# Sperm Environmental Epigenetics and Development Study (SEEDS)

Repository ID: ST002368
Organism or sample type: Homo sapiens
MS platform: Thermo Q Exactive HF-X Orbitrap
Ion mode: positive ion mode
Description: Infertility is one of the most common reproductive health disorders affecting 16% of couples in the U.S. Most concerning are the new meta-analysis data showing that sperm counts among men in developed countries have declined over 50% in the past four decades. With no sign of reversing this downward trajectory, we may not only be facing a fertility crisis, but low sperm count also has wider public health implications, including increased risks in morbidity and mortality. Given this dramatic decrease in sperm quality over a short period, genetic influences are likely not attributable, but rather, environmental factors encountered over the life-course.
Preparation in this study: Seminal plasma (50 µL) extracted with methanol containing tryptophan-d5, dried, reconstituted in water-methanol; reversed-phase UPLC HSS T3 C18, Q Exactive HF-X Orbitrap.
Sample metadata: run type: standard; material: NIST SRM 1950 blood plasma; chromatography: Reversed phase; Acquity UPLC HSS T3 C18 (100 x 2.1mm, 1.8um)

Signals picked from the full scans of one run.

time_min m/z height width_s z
1.10 151.9767 2.8e6 6 -
1.10 144.9584 2.7e6 6 -
1.10 205.9874 2.6e6 6 -
1.10 188.9685 2.5e6 6 -
1.10 236.9904 2.5e6 6 -
1.10 207.0177 2.5e6 7 -
1.10 280.9954 2.3e6 6 -
1.10 222.9900 2.2e6 6 -
1.10 167.0296 1.9e6 6 -
1.10 193.9874 1.6e6 6 -
1.10 184.9926 1.5e6 6 -
1.10 179.9717 1.5e6 6 -
1.10 177.0245 1.5e6 6 -
1.10 175.9768 1.3e6 9 -
1.10 146.9966 1.3e6 6 -
1.10 128.9860 1.2e6 6 -
1.10 118.9791 1.1e6 19 -
1.10 189.9560 1.1e6 11 -
1.10 153.0569 1.1e6 6 -
1.10 148.9898 1.1e6 6 -
1.10 201.9677 1.1e6 6 -
1.10 161.9611 1.0e6 8 -
1.10 203.9721 9.9e5 6 -
1.10 177.9924 9.8e5 6 -
1.10 165.0072 9.4e5 6 -
1.10 251.0438 9.2e5 10 -
1.10 217.0188 8.8e5 8 -
1.10 191.9643 8.7e5 6 -
1.10 231.9669 8.5e5 4 -
1.10 217.9877 8.5e5 6 -
1.10 136.9897 8.5e5 25 -
1.10 203.0030 8.3e5 6 -
1.10 194.9597 8.2e5 6 -
1.10 210.9747 8.2e5 6 -
1.10 189.9670 8.0e5 6 -
1.10 156.9976 7.4e5 6 -
1.10 147.0234 6.8e5 6 -
1.10 203.2231 6.7e5 19 -
1.10 165.0339 6.6e5 6 -
1.10 126.0551 6.5e5 22 -
1.10 208.0030 6.5e5 9 -
1.10 178.9845 6.3e5 8 -
1.10 220.9970 6.2e5 7 -
1.10 151.0183 5.8e5 6 -
1.10 280.0920 5.5e5 7 -
1.10 180.9350 5.1e5 6 -
1.10 160.9898 3.8e5 10 -
1.10 198.9457 3.1e5 6 -
1.10 194.1177 2.9e5 62 -
1.10 168.0080 2.7e5 17 -
1.10 129.1388 2.3e5 17 -
1.10 99.0554 2.3e5 47 -
1.10 160.0606 2.1e5 9 -
1.10 141.0912 2.0e5 154 -
1.12 199.0082 2.2e6 10 -
1.12 173.0786 1.5e6 9 -
1.12 130.9820 1.3e6 11 -
1.12 221.0646 1.2e6 6 -
1.12 148.0389 1.1e6 7 -
1.12 138.0527 8.3e5 7 -
1.12 171.0132 5.9e5 6 -
1.12 193.0289 5.6e5 6 -
1.12 221.0108 5.5e5 6 -
1.12 179.0132 5.5e5 6 -
1.12 169.0601 4.4e5 11 -
1.12 231.0343 3.4e5 6 -
1.15 229.1548 3.5e6 40 -
1.15 157.0472 2.2e6 4 -
1.15 131.0341 1.1e6 6 -
1.15 262.1285 8.6e5 6 -
1.17 150.9689 1.2e7 7 -
1.17 168.1023 1.2e7 4 -
1.17 193.0972 9.9e6 4 -
1.17 169.0411 3.2e6 4 -
1.17 280.1390 1.3e6 7 -
1.17 171.0262 1.1e6 6 -
1.17 199.0827 1.0e6 7 -
1.17 181.0722 9.4e5 7 -
1.17 152.0707 8.4e5 7 -
1.17 124.0395 5.4e5 334 -
1.17 135.0441 4.8e5 9 -
1.17 100.0839 3.9e5 175 -
1.17 195.0993 1.8e5 18 -
1.17 141.0533 1.6e5 13 -
1.19 73.0648 1.1e7 7 -
1.19 268.9602 6.5e6 6 -
1.19 169.0399 6.2e6 4 -
1.19 252.9879 4.4e6 6 -
1.19 270.9984 4.3e6 6 -
1.19 267.9524 2.8e6 6 -
1.19 169.0467 1.6e6 9 -
1.19 111.0554 6.2e5 75 -
1.19 171.0630 5.1e5 15 -
1.19 154.1309 5.0e5 422 -
1.19 298.0860 4.3e5 152 -
1.19 135.1169 3.4e5 83 -
1.19 229.0017 3.1e5 127 -
1.19 174.0288 2.2e5 40 -
1.19 127.1119 2.1e5 46 -
1.19 369.3516 1.7e5 36 -
1.22 129.0184 5.6e6 7 -
1.22 139.0027 3.1e6 7 -
1.22 147.0290 2.5e6 7 -
1.22 291.9512 1.3e6 9 -
1.22 157.0134 1.2e6 6 -
1.22 193.0344 9.9e5 6 -
1.22 175.0238 9.7e5 7 -
1.22 210.0609 6.5e5 6 -
1.24 123.0554 2.4e6 5 -
1.24 292.9590 1.4e6 6 -
1.24 276.9868 9.9e5 6 -
1.24 111.0078 9.7e5 6 -
1.24 161.0102 7.6e5 11 -
1.27 143.0317 1.8e6 6 -
1.27 258.1086 6.9e5 6 -
1.27 156.0657 2.1e5 8 -
1.29 118.9428 9.7e6 13 -
1.29 175.0019 1.4e6 9 -
1.29 130.9820 1.4e6 14 -
1.29 203.9385 2.5e5 90 -
1.32 172.0404 5.4e6 5 -
1.32 126.9246 2.1e5 34 -
1.32 186.0763 1.8e5 18 -
1.32 122.9296 1.4e5 6 -
1.34 158.9769 6.0e5 73 -
1.34 140.9402 3.7e5 46 -
1.34 158.1541 3.0e5 11 -
1.34 226.0687 2.7e5 8 -
1.34 155.0316 1.6e5 22 -
1.37 139.0504 9.2e5 5 -
1.37 201.0372 2.0e5 11 -
1.37 188.0081 1.5e5 30 -
1.37 160.0759 1.4e5 8 -
1.37 129.0912 1.3e5 9 -
1.37 265.0231 1.2e5 18 -
1.37 122.9853 1.1e5 9 -
1.40 84.0445 8.2e6 8 1
1.40 229.9748 5.1e6 5 -
1.40 131.0534 4.3e6 5 -
1.40 154.0476 3.0e6 9 -
1.40 153.0352 9.3e5 6 -
1.40 115.0504 6.7e5 8 -
1.40 157.0473 6.2e5 6 -
1.40 122.9386 1.6e5 27 -
1.40 141.0026 1.2e5 15 -
1.40 300.0787 1.2e5 15 -
1.42 129.0524 8.7e6 6 -
1.42 96.0445 1.3e6 6 -
1.42 209.9822 1.7e5 34 -
1.42 144.9811 1.5e5 15 -
1.42 126.9870 1.4e5 18 -
1.42 259.9646 1.3e5 34 -
1.42 167.0680 1.2e5 15 -
1.42 149.9976 1.0e5 12 -
1.45 148.0970 9.4e6 5 -
1.45 90.9478 5.7e6 49 -
1.45 172.9926 3.0e6 23 -
1.45 126.0551 6.3e5 16 -
1.45 184.9695 3.0e5 65 -
1.45 203.0163 1.4e5 12 -
1.45 104.0343 1.2e5 15 -
1.47 73.0649 1.1e7 18 -
1.47 125.0210 5.1e6 6 -
1.47 114.0551 1.4e6 14 -
1.47 162.0762 1.3e6 6 -
1.47 132.0657 1.1e6 9 -
1.47 184.0582 9.4e5 6 -
1.47 117.1024 1.4e5 9 -
1.50 84.9598 1.1e7 18 -
1.50 103.0391 3.4e6 8 -
1.50 258.1084 3.0e6 5 -
1.50 147.0030 1.7e6 5 -
1.50 202.9638 1.3e6 6 -
1.50 174.9690 9.5e5 5 -
1.50 138.9915 7.9e5 23 -
1.50 223.0208 4.3e5 6 -
1.50 251.1366 2.0e5 25 -
1.50 258.9016 1.1e5 14 -
1.52 149.9612 1.1e7 27 -
1.52 140.0683 6.6e6 31 -
1.52 153.9561 1.2e6 75 -
1.52 222.9749 5.3e5 43 -
1.52 166.9866 4.4e5 79 -
1.52 152.0705 3.3e5 15 -
1.52 94.0652 2.6e5 12 -
1.52 146.9945 2.5e5 120 -
1.52 204.9644 2.2e5 103 -
1.52 205.0120 1.8e5 34 -
1.52 131.9616 1.5e5 18 -
1.55 167.9717 4.1e6 96 -
1.55 144.9976 3.9e6 73 -
1.55 108.9584 2.4e6 90 -
1.55 227.9384 1.6e6 39 -
1.55 130.9820 1.5e6 26 -
1.55 161.9729 1.1e6 103 -
1.55 146.9377 1.1e6 81 -
1.55 105.9349 1.1e6 92 -
1.55 113.0190 9.3e5 120 -
1.55 170.9972 3.3e5 83 -
1.55 173.9925 2.3e5 81 -
1.55 188.9883 2.0e5 20 -
1.55 179.0002 1.7e5 37 -
1.55 226.9515 1.6e5 11 -
1.55 137.9566 1.6e5 17 -
1.55 223.0573 1.5e5 33 -
1.55 165.9811 1.4e5 18 -
1.57 118.9427 9.9e6 12 -
1.57 116.9860 5.8e6 53 -
1.57 172.9926 3.2e6 12 -
1.57 81.0700 1.7e6 301 -
1.57 107.9506 1.0e6 111 -
1.57 115.0503 8.9e5 6 -
1.57 147.9658 6.6e5 94 -
1.57 203.2232 5.8e5 93 -
1.57 147.9573 5.5e5 77 -
1.57 144.0015 3.5e5 111 -
1.57 199.9435 3.0e5 123 -
1.57 143.0542 2.9e5 40 -
1.57 123.0140 1.9e5 82 -
1.57 481.8905 1.7e5 27 -
1.57 185.0289 1.6e5 21 -
1.57 162.9529 1.6e5 68 -
1.57 213.9592 1.4e5 34 -
1.60 166.0581 1.1e7 4 -
1.60 104.1071 8.6e6 119 -
1.60 297.0824 7.9e6 157 -
1.60 134.1177 6.7e6 42 -
1.60 118.0864 5.9e6 53 -
1.60 121.0649 5.2e6 4 -
1.60 124.0476 4.6e6 4 -
1.60 101.0234 4.1e6 6 -
1.60 137.0599 2.5e6 6 -
1.60 120.0526 2.5e6 4 -
1.60 225.0430 2.3e6 157 -
1.60 148.0475 2.2e6 4 -
1.60 115.0391 2.0e6 6 -
1.60 226.0452 1.5e6 4 -
1.60 139.9768 9.2e5 143 -
1.60 280.0920 7.2e5 9 -
1.60 227.0222 7.1e5 152 -
1.60 202.1186 6.8e5 6 -
1.60 138.0527 6.7e5 6 -
1.60 154.9819 6.2e5 88 -
1.60 93.0700 5.5e5 7 -
1.60 108.0809 4.3e5 9 -
1.60 127.1231 3.7e5 232 -
1.60 171.9964 3.0e5 80 -
1.60 226.0601 2.4e5 177 -
1.60 227.0398 2.3e5 149 -
1.60 109.0762 2.2e5 40 -
1.60 113.0962 2.1e5 227 -
1.60 161.0014 2.1e5 36 -
1.60 142.0501 1.9e5 112 -
1.60 124.9534 1.8e5 68 -
1.60 152.9731 1.7e5 19 -
1.60 111.0806 1.7e5 24 -
1.60 129.1388 1.7e5 28 -
1.60 248.9006 1.6e5 19 -
1.60 73.0469 1.6e5 84 -
1.60 129.9859 1.6e5 65 -
1.60 203.0163 1.6e5 12 -
1.60 146.0530 1.4e5 22 -
1.60 141.0533 1.4e5 22 -
1.62 107.0492 2.3e6 7 -
1.62 183.0785 2.0e6 4 -
1.62 109.0650 1.2e6 6 -
1.62 75.0805 3.4e5 240 -
1.62 134.9870 3.2e5 82 -
1.62 282.0507 2.5e5 73 -
1.62 160.0166 1.9e5 42 -
1.62 128.9867 1.8e5 40 -
1.62 91.9483 1.6e5 17 -
1.62 209.9280 1.3e5 22 -
1.62 144.9585 1.2e5 13 -
1.64 120.9432 3.5e5 86 -
1.64 206.0483 2.9e5 7 -
1.64 178.9567 2.0e5 79 -
1.64 93.9560 1.7e5 33 -
1.64 121.9843 1.5e5 30 -
1.64 132.9983 1.4e5 21 -
1.64 104.9663 1.4e5 30 -
1.64 104.9746 1.3e5 32 -
1.67 125.0027 4.2e5 47 -
1.67 195.9666 3.8e5 82 -
1.67 72.9372 3.4e5 230 -
1.67 119.9432 2.3e5 81 -
1.67 160.0758 1.6e5 12 -
1.67 82.0264 1.4e5 28 -
1.69 83.0217 3.6e6 38 -
1.72 200.1283 1.3e6 6 -
1.72 138.9916 7.7e5 13 -
1.72 126.0551 5.5e5 32 -
1.72 124.9739 5.2e5 37 -
1.72 89.9626 2.7e5 143 -
1.72 159.9459 1.8e5 71 -
1.72 125.0599 1.8e5 9 -
1.72 231.9698 1.7e5 58 -
1.74 267.0587 6.5e6 5 -
1.74 125.9612 1.4e6 82 -
1.74 105.0034 1.0e6 90 1
1.74 100.0758 8.7e5 9 -
1.74 171.0266 4.2e5 6 -
1.74 115.1119 4.1e5 163 -
1.74 143.0697 3.4e5 16 -
1.74 150.9620 2.6e5 91 -
1.74 150.9651 2.1e5 12 -
1.74 143.0817 1.2e5 7 -
1.77 113.0577 1.2e6 5 -
1.77 175.0278 6.1e5 10 -
1.77 138.0527 5.7e5 9 -
1.77 202.1188 3.8e5 7 -
1.77 185.9280 1.3e5 12 -
1.79 73.0649 1.2e7 23 -
1.79 139.0391 3.2e5 87 -
1.79 106.9921 2.6e5 73 -
1.79 208.9591 2.3e5 53 -
1.79 188.9883 2.0e5 9 -
1.79 126.9984 1.8e5 41 -
1.82 176.0659 3.6e6 6 -
1.82 133.0991 3.0e6 6 -
1.82 262.0380 1.3e6 6 -
1.82 115.0755 9.1e5 7 -
1.82 300.0611 6.1e5 132 -
1.82 245.9490 5.8e5 40 -
1.82 301.0585 4.2e5 132 -
1.82 241.9176 2.2e5 58 -
1.82 102.0996 2.0e5 102 -
1.82 223.0699 1.8e5 15 -
1.82 137.9562 1.6e5 19 -
1.82 201.0602 1.3e5 37 -
1.84 87.0441 5.4e6 4 -
1.84 159.0290 1.5e6 6 -
1.84 161.0962 2.1e5 183 -
1.84 78.9971 1.6e5 79 -
1.84 283.0482 1.6e5 10 -
1.84 133.9502 1.4e5 58 -
1.84 300.0653 1.4e5 19 -
1.84 139.0500 1.2e5 13 -
1.86 245.0632 2.0e6 6 -
1.86 235.9978 1.7e6 6 -
1.86 88.0475 1.6e6 4 -
1.86 193.9874 8.7e5 7 -
1.86 143.0019 8.6e5 7 -
1.86 175.9768 6.4e5 7 -
1.86 191.0003 6.1e5 7 -
1.86 167.0300 4.2e5 9 -
1.86 156.1006 1.5e5 14 -
1.89 154.0476 7.3e6 6 -
1.89 105.0548 6.6e6 4 -
1.89 207.0177 4.5e6 6 -
1.89 203.9717 2.9e6 6 -
1.89 221.9822 2.9e6 6 -
1.89 132.0657 2.8e6 6 -
1.89 133.0335 2.3e6 4 -
1.89 293.0543 1.8e6 6 -
1.89 101.0598 1.5e6 7 -
1.89 202.9841 1.3e6 6 -
1.89 199.0081 8.4e5 6 -
1.89 193.0289 6.7e5 10 -
1.89 116.9663 5.3e5 39 -
1.91 132.9583 1.2e7 7 -
1.93 207.0322 4.7e5 175 -
1.93 88.0839 3.1e5 115 -
1.93 150.0269 1.8e5 25 -
1.93 117.1024 1.7e5 17 -
1.93 300.0786 1.6e5 21 -
1.93 336.9312 1.5e5 48 -
1.96 133.0990 4.5e6 5 -
1.96 176.0659 3.8e6 5 -
1.96 141.1275 3.9e5 684 -
1.96 226.0425 3.6e5 135 -
1.96 234.0648 3.2e5 10 -
1.96 139.0754 1.7e5 119 -
1.96 146.0530 1.7e5 41 -
1.98 309.0266 1.3e6 6 -
1.98 127.0391 1.2e6 117 -
1.98 283.0304 4.0e5 109 -
1.98 174.9893 3.8e5 116 -
1.98 143.1068 2.0e5 78 -
1.98 92.0424 1.9e5 44 -
1.98 99.0554 1.8e5 152 -
1.98 129.0911 1.8e5 99 -
1.98 148.0395 1.8e5 32 -
1.98 122.9769 1.7e5 18 -
1.98 165.9880 1.6e5 10 -
2.00 172.9925 2.6e6 11 -
2.05 127.0367 8.1e6 6 -
2.05 204.9795 4.7e6 6 -
2.05 189.0072 3.7e6 6 -
2.05 149.0188 1.7e6 6 -
2.05 105.0548 1.2e6 6 -
2.05 207.0177 1.1e6 6 -
2.05 145.9976 2.8e5 123 -
2.05 199.0082 2.3e5 6 -
2.05 271.9646 1.8e5 6 -
2.05 226.0639 1.4e5 30 -
2.08 130.9820 1.3e6 13 -
2.08 108.0423 6.5e5 8 -
2.08 103.9737 2.2e5 137 -
2.10 99.0034 2.5e5 71 -
